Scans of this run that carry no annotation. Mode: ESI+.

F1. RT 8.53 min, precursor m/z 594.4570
strong (>30%): 594.4598 311.2951 310.3082
medium (5-30%): 592.4406 591.4963 591.3770 348.2356 312.2968 294.2094 133.0847 85.1000
weak (<5%): 580.4749 577.4081 366.2667 349.2547 333.1794 327.3392 313.3006 311.1635 279.2310 222.2289 83.0816

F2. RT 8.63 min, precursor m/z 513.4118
strong (>30%): 513.4126
medium (5-30%): 511.3594
weak (<5%): 510.3982 495.3966 409.7252 391.3782 349.3531 313.2641 276.2942 256.2552 216.1860 209.2238 194.1171 187.1470 181.1270 152.8032 151.1408 151.0948 142.0267 125.1341 97.0985 95.0846

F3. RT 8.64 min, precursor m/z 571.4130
strong (>30%): 569.4042
medium (5-30%): 571.4177 569.3221 568.4382 357.3550 243.1802 231.1936 214.1591 185.1324 175.1458 175.1322 173.1521 147.1150 118.0949 117.0951 115.1101 81.0323
weak (<5%): 371.2397 275.1113 272.1934 160.1217 99.0797

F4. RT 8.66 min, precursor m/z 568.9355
strong (>30%): 566.5734 566.4140 429.2768 282.2885 214.1567 175.1390 173.1543 115.1108 87.0423
medium (5-30%): 566.2740 312.3009 311.3019 233.1786 227.1991 195.1127 185.1346 144.1066 135.1186 117.0874 115.0747 109.0981 101.0929

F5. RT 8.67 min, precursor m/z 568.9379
strong (>30%): 185.1340 173.1527 117.0913 115.1102
medium (5-30%): 567.3975 566.5099 566.4174 566.2762 565.5515 429.2880 427.3027 347.2825 346.3214 311.2938 310.3092 289.2359 269.7197 233.1655 175.1316 174.1584 118.1042 81.0295

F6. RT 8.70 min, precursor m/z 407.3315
strong (>30%): 407.3319 405.3146 98.9837
medium (5-30%): 375.2868 354.3140 348.3398 291.1894 284.2100 267.1638 227.1797 225.2229 192.0947 167.0233 163.1450 137.0436 127.0575 123.1168 122.1042 116.9925 101.0641
weak (<5%): 184.1318 100.9880

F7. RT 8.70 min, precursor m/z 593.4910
strong (>30%): 340.3248 339.3251 310.3122
medium (5-30%): 591.4041 589.9129 581.9289 577.4856 366.2682 348.2538 327.3420 312.2935 311.2940 310.2562 297.2395 227.2324 210.1300 176.1352 175.1322 127.0747 117.0905 90.0635 87.0450

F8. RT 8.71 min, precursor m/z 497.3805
strong (>30%): 497.3782
medium (5-30%): 494.5539 494.4557 437.1928 376.0387 267.1701 175.1404 160.0736 98.9831 87.0445
weak (<5%): 495.5581 495.2466 419.4383 377.3037 319.3412 253.2507 242.1437 239.1772 221.2247 135.0831 127.1502 126.1323

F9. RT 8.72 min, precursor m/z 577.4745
strong (>30%): 339.3262
medium (5-30%): 577.4817 574.3912 559.4860 558.4589 557.4574 340.3314 279.2336
weak (<5%): 575.4808 561.4932 443.4030 341.3256 231.2050 115.1079 95.0841

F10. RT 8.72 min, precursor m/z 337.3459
strong (>30%): 337.3498 267.2696
medium (5-30%): 296.2436 237.1955 230.8681 212.1975 201.1653 197.1192 191.1774 183.2014 156.1431 110.1053 109.1047 97.0962 85.0621 83.0827 81.0684

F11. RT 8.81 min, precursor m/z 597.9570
strong (>30%): 594.4990 340.3253 339.3256 311.2962 243.1780 233.1712 214.1564 173.1514 117.0909 115.1109
medium (5-30%): 595.4970 577.4673 477.4320 429.2820 312.2948 310.3164 231.1942 185.1335 175.1296 115.0775 101.0916 99.0779

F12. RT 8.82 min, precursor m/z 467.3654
strong (>30%): 467.3710
medium (5-30%): 465.3329 465.2007 464.3771 464.3032 433.3626 422.3443 407.3374 344.1777 332.1691 324.2705 323.2698 290.1465 240.2670 239.1499 199.0561 159.1212 136.1245 132.0871 126.0227 121.1001 89.0587

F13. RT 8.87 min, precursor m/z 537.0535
strong (>30%): 282.2772
medium (5-30%): 535.3907 534.3311 527.3923 491.4367 448.4264 386.3039 373.7767 331.2095 311.2834 299.3095 256.1227 244.1672 222.1747 215.1533 198.9092 186.1232 175.1335 142.0258 135.0992 135.0647 98.9862

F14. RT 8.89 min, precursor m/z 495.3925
strong (>30%): 98.9829
medium (5-30%): 457.3357 436.3743 435.3622 267.1760
weak (<5%): 203.1277 157.1144 145.1003 113.1308 99.0814

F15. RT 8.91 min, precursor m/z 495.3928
strong (>30%): 98.9827
medium (5-30%): 436.3660 435.3564 267.1731 116.9942 100.9868
weak (<5%): 457.3280 203.1310

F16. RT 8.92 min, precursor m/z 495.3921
strong (>30%): 98.9836
medium (5-30%): 457.3430 435.3592 268.1742 267.1708 116.9919
weak (<5%): 437.3804 436.3675

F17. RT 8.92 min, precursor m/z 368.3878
strong (>30%): 368.3847
medium (5-30%): 366.3446 366.3167 352.3226 321.3261 285.2950 284.3015 271.2440 200.2075 183.1379 181.1204 172.1965 79.0540

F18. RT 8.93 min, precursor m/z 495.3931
strong (>30%): 98.9832
medium (5-30%): 436.3687 435.3604 267.1715 116.9918
weak (<5%): 268.1771

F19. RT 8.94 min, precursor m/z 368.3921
strong (>30%): 368.3898
medium (5-30%): 366.3528 325.3124 296.3257 200.1939 189.1116 173.1334 172.1739 163.1484
weak (<5%): 320.8141 282.3191 279.2968 171.1177 123.1158 88.0768

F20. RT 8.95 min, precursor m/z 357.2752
strong (>30%): 357.2773
medium (5-30%): 355.3005 355.2688 315.2259 301.2207 261.1779 253.1398 252.8759 247.2439 223.1691 221.1487 216.1807 215.1793 190.1574 189.1265 181.1299 159.1136 157.0957 152.9769 147.1036 133.1002 79.0547

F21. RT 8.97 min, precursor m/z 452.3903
strong (>30%): 98.9831
medium (5-30%): 436.3804 435.3655 435.2523 377.3578 349.3286 283.1556 267.1749 187.0315 123.1148 111.1146
weak (<5%): 449.2017 435.4394 435.3187 341.3188 339.2654 313.2815 283.2783 205.0433 151.0927 116.9929

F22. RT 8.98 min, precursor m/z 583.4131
strong (>30%): 581.4308 580.6273 580.4901 564.5049 562.4843 550.4082 450.0467 406.3607 385.2016 283.2629 282.2857 263.2482 259.2126 244.9893 233.1773 175.1313 144.0999 117.0846 109.1000 99.0770 95.0832 89.0584

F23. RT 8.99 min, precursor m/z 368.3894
strong (>30%): 368.3926
medium (5-30%): 366.3690 366.3235 366.2670 362.9646 355.0726 349.3558 345.3324 334.1496 298.1212 293.1374 213.1432 177.1118 150.1333 145.1411 117.0923 114.1256 107.0832 85.1000
weak (<5%): 366.1698

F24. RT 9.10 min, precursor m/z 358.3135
strong (>30%): 356.3031 343.2725 342.2759 310.3080 300.2569 284.1782 259.1707 177.1261 176.1504 173.1395 135.1070 114.0515 79.0553
medium (5-30%): 287.2063 258.1865 215.1210

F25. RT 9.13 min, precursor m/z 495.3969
strong (>30%): 98.9832
medium (5-30%): 436.3629 435.3601 267.1718 116.9928
weak (<5%): 457.3410

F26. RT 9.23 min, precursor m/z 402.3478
strong (>30%): 402.3496 177.0891 137.0589
medium (5-30%): 191.1060 163.0737 149.0989 138.0678 136.0516
weak (<5%): 400.3644 400.2719 399.3730 365.8611 192.1182 191.0762 178.0933 175.1060 150.0682 140.0741 137.0335 124.0586 123.0432 108.0534

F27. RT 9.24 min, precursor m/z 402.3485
strong (>30%): 402.3495
medium (5-30%): 177.0903 138.0645 137.0605 136.0517
weak (<5%): 400.3698 400.3107 388.3373 342.3878 206.1304 192.1092 191.1054 178.0962 177.1300 164.0860 163.0789 150.0641 139.0676 133.0653 123.1185 95.0490 78.0410

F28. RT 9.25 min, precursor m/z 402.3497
strong (>30%): 402.3489
medium (5-30%): 177.0910 138.0656 137.0592 136.0502
weak (<5%): 400.3651 400.2888 359.2976 236.2455 191.1054 178.0930 164.0893 163.0729 153.0638 150.0686 149.0582 131.0931 122.0733 121.0644 97.0995 83.0828 80.0626

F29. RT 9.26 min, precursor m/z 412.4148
strong (>30%): 412.4194
medium (5-30%): 410.4758 410.3523 410.2469 395.3769 393.2812 361.3872 343.2961 338.3393 298.1676 252.2380 215.1844 213.0865 205.1199 186.1325 157.0995 151.0835 119.0496 97.1005 93.0698 85.1010 83.0852

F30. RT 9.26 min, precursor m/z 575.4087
strong (>30%): 367.3579 175.1333 117.0904
medium (5-30%): 573.3605 572.4911 572.4258 561.4809 419.3657 377.3747 291.2195 287.2339 282.2766 233.1746 215.1479 186.1247 157.1282 157.1025 146.1096 118.0926 115.0748 87.0425 81.0293

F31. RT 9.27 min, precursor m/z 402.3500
strong (>30%): 402.3484 177.0898 137.0594
medium (5-30%): 400.3640 150.0659 138.0686 136.0493
weak (<5%): 400.3042 327.1945 296.1952 286.2621 262.1721 209.1295 202.0922 192.1114 163.0542 159.0813 139.0638 135.0768 123.0466 121.0600 101.0438

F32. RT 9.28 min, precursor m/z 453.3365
strong (>30%): 453.3317 187.0347 98.9827
medium (5-30%): 451.4013 436.3665 343.3038 268.1455 267.1715 241.0828 215.1641 199.1522 188.0421 117.0934 116.9887 100.9864 89.0562
weak (<5%): 451.4407 283.0687 225.1500

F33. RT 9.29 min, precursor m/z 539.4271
strong (>30%): 539.4308
medium (5-30%): 537.5314 299.3065 283.2687 282.2806 270.2762 87.0416
weak (<5%): 537.2510 536.4887 524.4890 389.1073 374.3784 355.0702 322.2373 298.2681 288.2833 240.2694 227.1989 199.9060 181.8954 117.0920 95.0829

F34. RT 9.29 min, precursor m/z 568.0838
strong (>30%): 566.5694 565.5679 310.3103 282.2785
medium (5-30%): 550.5209 327.3382 311.3164 309.3266 300.3085 299.3057 283.2813 281.2932 175.1351 132.1031 117.0909
weak (<5%): 551.5168 284.2903 233.1767 227.1986 137.1112 87.0440

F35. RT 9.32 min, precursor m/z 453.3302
strong (>30%): 453.3345 435.3618 187.0374 98.9822
medium (5-30%): 451.3831 450.4128 435.3035 339.3095 285.7291 267.1621 258.2330 216.1398 206.0503 179.1794 161.1338 155.0863 149.1308 116.9933 99.1158
weak (<5%): 451.1557 442.2383 368.3272

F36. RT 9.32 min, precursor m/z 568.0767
strong (>30%): 566.5705 565.5671 310.3102 282.2798
medium (5-30%): 327.3397 311.3128 309.3298 299.3041 283.2820 282.2391 281.2976 175.1327 132.0992 117.0889 115.0801
weak (<5%): 300.3053 284.2913 233.1727

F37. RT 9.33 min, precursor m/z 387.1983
strong (>30%): 387.1999 385.2520
medium (5-30%): 385.3500 384.2705 371.2187 369.3133 343.1961 339.3417 283.2453 186.0264 177.1124 147.1144
weak (<5%): 385.1829

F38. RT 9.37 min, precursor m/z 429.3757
strong (>30%): 429.3753 165.0902
medium (5-30%): 427.3650 427.3024 275.1995 219.1387 191.1037 167.0699 149.0951 135.1175
weak (<5%): 427.3977 233.1509 207.0993 192.1127 179.1020 177.0885 173.1343 166.0925 163.1096 150.1005 137.0921 122.0709

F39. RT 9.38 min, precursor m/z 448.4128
strong (>30%): 446.3786 446.2812 446.2454 445.3521 445.2565 398.3945 342.1969 299.2467 269.2171 242.0519 237.0685 214.1648 189.0743 177.1626 154.1219 139.0762 121.1022 118.0566 115.0779 109.1003 98.9843 94.0675

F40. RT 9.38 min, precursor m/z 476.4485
strong (>30%): 98.9833
medium (5-30%): 476.4448 436.3635 435.3572 376.3571 267.1700 116.9939
weak (<5%): 208.1283 154.1248

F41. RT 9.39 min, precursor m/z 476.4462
strong (>30%): 98.9830
medium (5-30%): 476.4432 435.3575 376.3582 267.1729 154.1217
weak (<5%): 436.3675 377.3629 166.1225 116.9928

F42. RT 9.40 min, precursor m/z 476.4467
strong (>30%): 98.9826
medium (5-30%): 476.4449 435.3589 376.3636 267.1736 154.1229
weak (<5%): 436.3637 377.3628 116.9937

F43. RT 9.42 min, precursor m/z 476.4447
strong (>30%): 98.9831
medium (5-30%): 476.4495 435.3599 376.3562 267.1715 154.1242 116.9938
weak (<5%): 436.3711

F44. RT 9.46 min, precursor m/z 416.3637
strong (>30%): 416.3646 151.0755
medium (5-30%): 373.3065 205.1225 191.1048 152.0818 150.0660
weak (<5%): 414.3835 414.3044 414.2747 339.2638 335.2704 221.2080 177.0909 165.0900 164.0817 127.1493 95.0462

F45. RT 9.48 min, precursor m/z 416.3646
strong (>30%): 416.3648 151.0743
medium (5-30%): 205.1206 191.1075 152.0801 150.0659
weak (<5%): 414.2978 177.0913 165.0881 123.0803 122.0716

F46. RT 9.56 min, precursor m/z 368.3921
strong (>30%): 368.3889
medium (5-30%): 233.1879 186.0232 159.1185 157.0866 151.0161 144.0949

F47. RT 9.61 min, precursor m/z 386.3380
strong (>30%): 386.3429
medium (5-30%): 370.3034 370.2240 342.1919 341.1854 338.3455 285.7802 177.1124
weak (<5%): 371.3302 367.2659 356.2832 325.1347 301.3446 301.2346 286.2103 264.1360 245.1701 225.0496 220.8321 163.9912 109.0670 87.0424

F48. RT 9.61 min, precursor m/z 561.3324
strong (>30%): 561.3246 559.3777 124.0874
medium (5-30%): 559.5227 559.4595 547.3325 545.5115 543.4658 531.7963 525.4739 480.3253 310.3140 309.3209 297.2241 282.2774 277.2161 265.2676 225.0650 209.1186 147.1164 125.0888 98.9833

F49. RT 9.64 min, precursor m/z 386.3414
strong (>30%): 386.3422
medium (5-30%): 370.3114 338.3446 230.1585 219.1219 132.1015
weak (<5%): 384.3565 384.2751 371.3282 356.2959 341.8113 341.1840 340.3218 270.1708 247.1853 215.1300 205.1939 195.0734 133.0829 123.1101 109.0629 83.0841

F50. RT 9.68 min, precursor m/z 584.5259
strong (>30%): 584.5294 566.5158 525.5130 524.5054 283.2636 265.2528 252.2673
medium (5-30%): 582.8926 582.3736 567.5159 565.3090 542.7285 526.5144 523.4709 506.4908 476.4940 384.2771 284.2631 270.2791 253.2727 175.1362 135.1177

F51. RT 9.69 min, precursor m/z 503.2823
strong (>30%): 503.2795
medium (5-30%): 501.3847 501.3380 501.3073 500.5068 500.3735 458.2728 457.2873 371.2211 311.2898 308.2903 267.0308 254.2411 154.1251 149.1194 137.0995 137.0565

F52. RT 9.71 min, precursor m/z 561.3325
strong (>30%): 561.3312 559.3812 124.0856
medium (5-30%): 559.5284 558.5016 530.5858 516.3699 515.3290 327.3297 309.3421 306.1695 283.2744 252.1942 247.2563 223.1654 159.0938 152.0864 131.0851 125.0920 124.0617 121.1056 98.9840

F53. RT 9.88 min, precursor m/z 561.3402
strong (>30%): 559.3796
medium (5-30%): 559.5125 559.3365 558.4185 558.3779 547.5405 539.5200 526.7938 515.3165 514.2786 513.3679 454.2136 427.2739 412.2081 316.2929 310.3079 283.2865 282.2756 267.1785 124.0872 115.0732 89.0470

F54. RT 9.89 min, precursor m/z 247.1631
strong (>30%): 124.0865
medium (5-30%): 247.1668 219.1885 206.1362 189.1132 162.9079 125.0923 124.0543 109.1009

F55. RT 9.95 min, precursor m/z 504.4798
strong (>30%): 501.3471 405.3911 404.3858 203.1754 154.1196 123.1140
medium (5-30%): 502.4318 501.2984 482.1017 457.2779 400.0466 399.2430 387.2048 264.2632

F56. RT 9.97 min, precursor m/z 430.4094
strong (>30%): 430.4039
medium (5-30%): 428.3059 412.3924 397.3736 289.2179 283.2836 276.2227 233.1424 215.1849 205.1189 195.1618 187.1389 167.0764 165.0867 159.1171 151.0810 135.1157 124.1249 119.0885 93.0254 85.1015 81.0670

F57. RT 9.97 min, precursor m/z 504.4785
strong (>30%): 504.4775 501.3377 458.2379 415.2321 406.2701 405.4034 404.3909 402.3123 351.3663 166.1196 154.1308 138.1238 95.0833
medium (5-30%): 502.3375 457.2696 442.4114 400.7823 341.1953 306.2782

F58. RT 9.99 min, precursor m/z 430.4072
strong (>30%): 428.3067 427.3072 415.2177 411.3629 337.3323 313.2886 291.2080 289.2071 286.2743 273.7086 243.2010 235.2003 198.0135 197.0600 177.1173 166.1004 165.0784 162.1333 133.0836 121.1010 109.0987 98.9858

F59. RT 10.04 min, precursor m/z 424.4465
strong (>30%): 422.3883 195.1262 190.1689 133.0894

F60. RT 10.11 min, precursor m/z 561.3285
strong (>30%): 561.3228 559.3795
medium (5-30%): 559.5930 559.5280 559.3348 541.3655 517.9608 515.3091 457.3236 393.2060 314.3271 124.0871
weak (<5%): 544.3594 533.0161 513.5223 485.4116 457.1740 311.2960 304.2280 282.2761 189.1316 109.1033

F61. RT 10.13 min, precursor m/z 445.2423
strong (>30%): 445.2398
medium (5-30%): 443.3362 443.3028 443.2000 399.2318 193.0012
weak (<5%): 372.0880 357.1829

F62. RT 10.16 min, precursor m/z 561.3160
strong (>30%): 559.3799
medium (5-30%): 559.5146 559.2825 558.5729 558.3451 546.4691 516.3271 515.3081 513.3912 455.2700 444.9548 435.3557 417.2287 311.3099 310.3081 282.0788 257.1130 184.1217 151.1240 132.0999 124.0849 87.0452

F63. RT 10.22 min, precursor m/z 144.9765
strong (>30%): 121.9646
medium (5-30%): 144.9793 131.9610
weak (<5%): 116.9566

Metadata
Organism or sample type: Homo sapiens
Mass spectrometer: maXis
Study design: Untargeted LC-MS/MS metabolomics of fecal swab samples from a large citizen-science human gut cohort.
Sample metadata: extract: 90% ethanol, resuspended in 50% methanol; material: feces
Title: AmericanGut3K dataset
